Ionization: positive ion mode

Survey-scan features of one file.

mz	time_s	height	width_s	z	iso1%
590.520	853	1.7e1	4	-	-
743.844	853	1.7e1	3	-	-
741.360	853	7.7e1	4	-	-
1095.547	853	4.6e1	4	-	-
738.375	853	4.4e1	6	-	-
811.455	853	3.4e1	3	1	63
849.217	853	2.1e1	3	-	-
736.397	854	7.4e1	6	-	-
815.318	854	7.0e1	8	-	-
337.257	854	6.8e1	7	-	-
749.367	854	4.5e1	6	-	-
691.346	854	3.9e1	4	-	-
386.167	854	3.0e1	6	-	-
587.302	854	2.2e1	4	-	-
223.983	854	2.1e1	4	-	-
798.484	854	2.0e1	3	-	-
869.236	854	4.1e1	8	-	-
668.328	854	3.0e1	5	-	-
1094.549	854	2.9e1	5	-	-
833.225	854	2.2e1	5	-	-
507.141	854	1.5e1	4	-	-
806.326	855	5.2e1	4	-	-
1443.778	855	4.7e1	4	1	54
769.319	855	4.6e1	7	-	-
867.241	855	4.1e1	7	-	-
425.264	855	3.4e1	5	-	-
383.171	855	3.1e1	4	-	-
754.445	855	1.7e1	6	-	-
1095.068	855	3.9e1	3	-	-
513.360	855	3.3e1	5	-	-
434.234	855	2.2e1	4	-	-
720.384	855	1.5e1	3	-	-
140.995	856	3.4e1	6	-	-
269.160	856	2.5e1	4	-	-
142.991	856	1.9e1	9	-	-
165.991	856	1.6e1	5	-	-
433.216	856	7.1e1	8	-	-
625.776	856	1.9e1	5	-	-
606.559	856	1.5e1	5	-	-
395.229	857	2.3e1	7	-	-
145.957	857	2.0e1	14	-	-
575.361	857	2.0e1	4	-	-
1477.722	857	1.8e1	3	-	-
354.258	857	1.8e1	4	-	-
667.358	857	1.6e1	5	-	-
631.352	857	3.0e1	6	-	-
263.228	858	5.6e1	5	-	-
141.984	858	4.6e1	9	-	-
1249.526	858	1.8e1	5	-	-
564.502	858	1.5e1	6	-	-
573.353	858	8.6e1	6	1	53
167.105	858	4.7e1	6	-	-
299.188	858	3.2e1	6	1	28
649.362	858	3.1e1	6	-	-
233.149	858	2.7e1	5	-	-
654.374	858	2.6e1	4	-	-
660.413	858	2.5e1	7	-	-
632.353	858	2.3e1	4	-	-
640.382	858	2.1e1	7	-	-
639.363	858	2.0e1	3	-	-
625.276	859	3.2e1	3	1	54
186.976	859	3.0e1	9	-	-
101.076	859	2.0e1	5	-	-
655.359	859	3.9e1	5	-	-
186.980	859	2.9e1	5	-	-
537.158	860	1.9e1	5	-	-
243.874	861	3.3e1	6	-	-
641.072	862	1.8e1	2	-	-
243.881	862	3.8e1	12	1	26
182.962	862	2.9e1	9	-	-
507.220	863	1.8e1	4	-	-
291.591	863	1.5e1	3	-	-
541.147	864	5.4e1	8	1	38
112.519	864	3.1e1	18	-	-
639.073	864	2.9e1	8	-	-
641.060	864	1.8e1	3	-	-
143.962	865	6.1e1	18	-	-
141.985	865	3.9e1	3	-	-
734.391	865	2.4e1	2	-	-
142.992	865	1.9e1	7	-	-
966.481	865	1.9e1	4	-	-
223.984	866	2.5e1	5	-	-
540.149	866	3.6e1	3	-	-
312.251	866	3.1e1	5	-	-
186.981	867	3.8e1	12	-	-
578.153	867	2.0e1	3	-	-
641.089	867	1.6e1	3	-	-
613.172	867	1.5e1	3	-	-
143.964	868	4.6e1	4	-	-
243.878	868	4.3e1	5	-	-
110.020	868	1.7e1	15	-	-
144.989	868	1.7e1	9	-	-
145.959	868	3.0e1	4	-	-
367.171	869	3.9e1	4	-	-
1021.361	869	1.8e1	4	-	-
111.524	869	4.9e1	31	-	-
182.963	869	3.3e1	9	-	-
506.221	870	6.6e1	17	-	-
140.998	870	5.2e1	16	-	-
483.244	870	5.1e1	3	-	-
141.988	870	3.9e1	5	-	-
290.596	870	3.5e1	9	-	-
511.188	870	2.2e1	6	-	-
271.593	870	1.9e1	6	-	-
113.020	871	3.0e1	11	-	-
270.588	871	3.0e1	10	-	-
115.967	871	2.3e1	11	-	-
685.086	871	2.2e1	4	1	64
520.447	871	1.6e1	6	-	-
622.578	872	1.6e1	5	-	-
271.082	872	5.7e1	9	-	-
508.440	872	1.9e1	3	-	-
594.539	872	1.7e1	7	-	-
965.445	873	4.3e1	12	-	-
302.963	873	6.5e1	7	-	-
141.979	873	4.1e1	4	-	-
550.501	873	1.7e1	10	-	-
764.385	873	1.5e1	3	-	-
967.473	874	4.8e1	5	-	-
270.087	874	8.5e1	5	-	-
143.963	874	5.1e1	5	-	-
508.234	874	4.7e1	4	-	-
486.255	874	2.0e1	6	-	-
145.953	874	1.7e1	5	-	-
483.241	875	5.4e1	8	-	-
312.246	875	3.4e1	10	-	-
417.220	875	1.8e1	7	-	-
269.091	875	1.5e1	4	-	-
290.599	876	3.6e1	4	-	-
571.440	876	1.7e1	7	-	-
538.499	876	1.7e1	5	-	-
949.456	876	1.6e1	3	-	-
1023.375	876	4.3e1	11	-	-
100.020	876	1.6e1	6	-	-
987.426	877	2.2e1	3	-	-
969.483	877	4.5e1	5	-	-
592.529	877	2.0e1	5	-	-
508.244	878	5.8e1	4	-	-
450.243	878	2.4e1	4	-	-
433.208	878	1.5e1	4	-	-
989.450	878	4.4e1	15	-	-
143.961	878	4.4e1	4	-	-
497.279	878	3.0e1	3	-	-
1021.374	878	2.9e1	11	-	-
270.586	878	2.8e1	3	-	-
967.471	879	6.2e1	2	-	-
337.252	879	2.5e1	7	-	-
566.514	879	2.2e1	9	-	-
662.599	879	1.5e1	5	-	-
1025.392	879	3.6e1	19	-	-
724.307	879	3.2e1	3	-	-
529.201	879	1.8e1	4	-	-
110.022	879	1.8e1	5	-	-
643.079	879	1.7e1	5	-	-
992.473	879	1.7e1	5	-	-
388.119	879	1.7e1	4	-	-
737.309	880	7.9e1	5	-	-
417.216	880	2.0e1	5	-	-
590.518	880	1.9e1	4	-	-
728.438	880	1.9e1	4	-	-
682.312	880	7.5e1	4	-	-
367.607	880	3.1e1	3	-	-
564.512	880	1.9e1	8	-	-
606.538	880	1.8e1	4	-	-
609.144	880	1.7e1	6	-	-
692.382	880	1.5e1	4	-	-
617.365	881	4.1e1	6	1	59
633.369	881	3.6e1	5	-	-
547.360	881	3.4e1	7	-	-
625.774	881	2.3e1	8	2	112
527.199	881	1.8e1	6	-	-
992.451	881	1.6e1	3	-	-
617.375	881	5.5e1	5	1	44
600.368	881	3.3e1	6	-	-
747.343	881	1.7e1	6	-	-
292.599	881	1.6e1	5	-	-
615.361	882	3.3e1	4	-	-
705.322	882	2.6e1	2	-	-
512.200	882	2.0e1	9	-	-
632.564	882	1.9e1	4	-	-
715.145	882	1.9e1	4	-	-
562.487	882	1.7e1	6	-	-
624.757	882	1.6e1	4	-	-
498.283	882	1.5e1	5	-	-
642.569	882	1.5e1	4	-	-
540.151	882	4.5e1	5	-	-
566.525	882	2.3e1	4	-	-
536.474	882	1.7e1	4	-	-
271.092	883	4.8e1	3	-	-
383.163	883	4.1e1	8	-	-
691.385	883	2.8e1	3	-	-
384.165	883	2.0e1	9	-	-
1021.385	883	1.7e1	3	-	-
1023.390	883	3.5e1	11	-	-
468.431	883	1.9e1	3	-	-
497.280	884	3.2e1	4	-	-
245.874	884	2.1e1	8	-	-
970.481	885	3.2e1	8	-	-
767.408	885	2.7e1	10	-	-
734.398	885	2.2e1	5	-	-
